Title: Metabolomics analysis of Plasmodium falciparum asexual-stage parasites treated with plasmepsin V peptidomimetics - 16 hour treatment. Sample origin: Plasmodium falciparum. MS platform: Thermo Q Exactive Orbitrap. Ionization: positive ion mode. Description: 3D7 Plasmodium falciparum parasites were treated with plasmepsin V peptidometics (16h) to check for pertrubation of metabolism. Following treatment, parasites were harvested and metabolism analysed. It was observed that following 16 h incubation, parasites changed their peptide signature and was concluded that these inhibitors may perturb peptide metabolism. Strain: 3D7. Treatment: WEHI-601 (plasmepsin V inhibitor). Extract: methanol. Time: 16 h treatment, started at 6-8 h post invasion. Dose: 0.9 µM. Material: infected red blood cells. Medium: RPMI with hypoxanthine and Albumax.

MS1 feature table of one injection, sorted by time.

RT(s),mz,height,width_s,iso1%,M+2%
1666,167.106,9.6e4,10,-,-
1666,279.231,7.7e4,8,-,-
1666,135.101,7.6e4,11,-,-
1666,156.113,5.7e4,8,-,-
1667,304.248,4.0e5,26,-,-
1667,331.001,2.5e5,15,-,-
1667,244.227,2.4e5,4,-,-
1667,183.078,1.1e5,7,-,-
1667,222.112,6.5e4,10,-,-
1668,227.151,3.9e5,12,-,-
1668,194.117,3.7e5,32,-,-
1668,262.164,2.4e5,6,-,-
1668,452.358,2.2e5,13,-,-
1668,277.199,2.1e5,8,-,-
1668,453.465,2.0e5,19,-,-
1668,277.730,1.1e5,7,-,-
1668,111.044,8.6e4,7,-,-
1669,205.086,2.6e5,9,-,-
1669,800.811,2.2e5,6,-,-
1669,308.279,1.3e5,10,-,-
1670,226.180,2.9e5,21,-,-
1670,619.478,2.7e5,6,-,-
1670,239.161,2.4e5,6,-,-
1670,250.209,9.4e4,6,-,-
1671,215.175,3.1e5,13,-,-
1671,400.243,2.4e5,18,-,-
1671,446.845,2.1e5,10,-,-
1672,499.403,2.3e5,12,-,-
1672,360.180,1.2e5,19,-,-
1673,163.133,2.7e5,16,-,-
1673,173.081,2.7e5,5,-,-
1673,704.502,2.2e5,11,-,-
1673,394.312,1.8e5,14,-,-
1673,464.881,1.3e5,7,-,-
1674,435.334,2.5e5,8,-,-
1674,247.180,1.1e5,11,-,-
1675,235.136,3.6e5,20,-,-
1675,266.232,3.4e5,17,-,-
1675,252.927,9.4e4,16,-,-
1675,301.140,3.3e5,16,-,-
1675,340.831,3.0e5,8,-,-
1675,405.198,2.9e5,29,-,-
1677,404.733,3.1e5,6,-,-
1680,632.847,1.6e5,6,-,-
1682,97.684,1.4e5,27,-,-
1683,461.855,3.8e5,18,-,-
1683,100.109,1.9e5,17,-,-
1684,453.088,3.0e5,17,-,-
1685,227.198,4.1e5,5,-,-
1685,373.232,3.1e5,19,-,-
1685,680.451,2.2e5,28,-,-
1685,92.044,1.0e5,22,-,-
1686,452.358,3.8e5,9,-,-
1686,404.232,4.2e5,8,-,-
1686,475.827,3.4e5,29,-,-
1686,499.402,1.6e5,7,-,-
1687,340.417,2.2e5,13,-,-
1687,171.149,9.1e4,5,-,-
1688,363.244,3.8e5,6,-,-
1690,724.568,3.6e5,10,-,-
1690,143.117,2.9e5,8,-,-
1690,213.177,1.8e5,15,-,-
1690,169.876,1.5e5,12,-,-
1690,85.189,1.4e5,34,-,-
1693,348.256,3.0e5,3,-,-
1693,453.598,1.9e5,28,-,-
1693,462.850,1.9e5,11,-,-
1693,498.318,1.7e5,9,-,-
1693,146.980,1.2e5,6,-,-
1694,497.306,1.5e5,7,-,-
1694,227.212,1.4e5,16,-,-
1696,548.866,3.2e5,9,-,-
1696,566.427,3.0e5,8,84,-
1696,340.093,3.0e5,20,-,-
1697,435.331,3.0e5,4,-,-
1697,227.130,1.8e5,11,-,-
1697,128.949,1.0e5,7,-,-
1699,250.161,8.9e4,7,-,-
1700,226.180,2.0e5,12,-,-
1702,123.055,4.9e4,8,-,-
1703,327.008,1.3e5,17,-,-
1703,235.136,1.2e5,11,-,-
1703,326.280,1.0e5,7,-,-
1703,173.081,7.2e4,7,-,-
1703,383.216,6.5e4,11,-,-
1704,121.072,2.3e5,47,-,-
1704,340.314,1.3e5,4,-,-
1704,497.337,7.7e4,43,-,-
1704,227.087,4.8e4,5,-,-
1705,218.154,1.0e5,14,-,-
1705,227.219,9.8e4,5,-,-
1705,152.070,8.8e4,10,-,-
1705,340.840,8.7e4,7,-,-
1705,227.205,4.3e4,13,-,-
1706,227.129,6.4e4,5,-,-
1707,276.195,1.5e5,21,-,-
1707,329.005,1.2e5,28,-,-
1707,136.075,9.2e4,11,-,-
1707,304.248,8.0e4,32,-,-
1707,163.123,7.0e4,12,-,-
1707,217.180,5.7e4,18,-,-
1708,158.096,9.0e4,12,-,-
1708,435.854,5.8e4,24,-,-
1708,927.782,4.4e4,4,-,-
1708,195.112,3.7e4,13,-,-
1709,216.133,8.1e4,19,-,-
1709,258.134,6.5e4,14,-,-
1709,175.123,6.3e4,7,-,-
1709,179.064,5.6e4,12,-,-
1710,232.127,6.2e4,13,-,-
1710,185.042,5.0e4,18,-,-
1711,349.264,5.4e4,11,50,-
1712,120.055,9.5e4,18,-,-
1713,122.060,3.6e5,18,-,-
1713,165.066,1.0e5,23,-,-
1713,112.050,5.7e4,17,-,-
1713,801.811,4.5e4,18,-,-
1713,163.075,4.1e4,8,-,-
1714,633.346,4.5e4,9,-,-
1714,969.776,3.9e4,4,-,-
1715,280.162,5.8e4,34,-,-
1715,475.873,5.1e4,11,-,-
1715,1063.747,4.9e4,24,-,-
1715,123.063,4.5e4,9,-,-
1715,664.346,4.3e4,19,-,-
1717,235.118,1.5e5,24,-,-
1717,174.128,4.8e4,12,-,-
1717,1105.736,4.3e4,28,-,-
1717,222.112,6.4e4,23,-,-
1717,136.061,4.8e4,26,-,-
1717,958.284,3.7e4,15,-,-
1718,506.872,7.0e4,13,-,-
1718,1021.756,5.5e4,13,-,-
1719,832.310,4.1e4,50,-,-
1720,150.112,4.3e4,13,-,-
1720,177.054,3.8e4,24,-,-
1720,126.027,3.7e4,15,-,-
1723,453.409,5.9e4,26,-,-
1723,453.892,4.0e4,5,-,-
1723,770.309,3.7e4,14,-,-
1724,539.847,4.2e4,16,-,-
1724,148.039,4.0e4,15,-,-
1725,166.050,8.0e4,64,-,-
1725,227.151,6.4e4,23,-,-
1725,790.319,5.7e4,5,-,-
1726,156.081,4.3e4,12,-,-
1726,340.179,3.6e4,19,-,-
1727,665.819,4.4e4,5,-,-
1728,340.328,4.9e4,12,-,-
1728,227.131,4.9e4,19,-,-
1731,130.966,1.0e5,39,-,-
1731,251.164,9.2e4,4,-,-
1731,475.873,5.3e4,14,-,-
1731,528.856,4.5e4,9,-,-
1731,362.741,4.5e4,9,-,-
1731,227.212,4.4e4,20,-,-
1731,896.284,3.6e4,5,-,-
1733,980.264,4.2e4,9,-,-
1735,707.810,3.9e4,5,-,-
1736,1011.265,4.1e4,23,-,-
1737,233.914,4.2e4,10,-,-
1738,506.873,7.5e4,24,-,-
1738,495.882,6.7e4,6,-,-
1738,132.964,5.0e4,15,-,-
1740,636.791,5.2e4,8,-,-
1742,916.292,3.6e4,10,-,-
1743,1125.746,3.7e4,15,-,-
1744,1116.732,4.1e4,5,-,-
1745,864.784,4.7e4,33,-,-
1745,466.842,4.6e4,10,-,-
1745,885.792,4.0e4,28,-,-
1746,581.836,5.2e4,9,-,-
1748,230.139,3.7e4,13,-,-
1752,132.964,4.3e4,5,-,-
1753,340.293,3.8e4,23,-,-
1754,227.151,5.1e4,31,-,-
1754,453.409,5.4e4,38,-,-
1763,706.337,3.9e4,13,-,-
1763,770.311,3.9e4,9,-,-
1764,1095.249,5.1e4,6,-,-
1770,1083.755,5.1e4,15,-,-
1770,622.356,3.7e4,6,-,-
1771,207.124,3.6e4,47,-,-
1773,225.196,8.4e4,57,-,-
1773,132.964,4.6e4,10,-,-
1773,280.162,3.8e4,14,-,-
1775,340.191,6.1e4,13,-,-
1775,864.783,5.1e4,12,-,-
1775,227.138,4.7e4,15,-,-
1775,340.314,4.0e4,18,-,-
1776,153.028,8.3e4,23,-,-
1776,453.276,6.1e4,65,-,-
1776,227.213,3.8e4,19,-,-
1776,340.327,3.7e4,18,-,-
1779,342.265,3.8e4,7,-,-
1780,466.844,5.0e4,22,-,-
1780,317.172,3.8e4,27,-,-
1780,927.784,3.7e4,16,-,-
1781,517.865,5.1e4,28,-,-
1784,1158.720,5.0e4,12,-,-
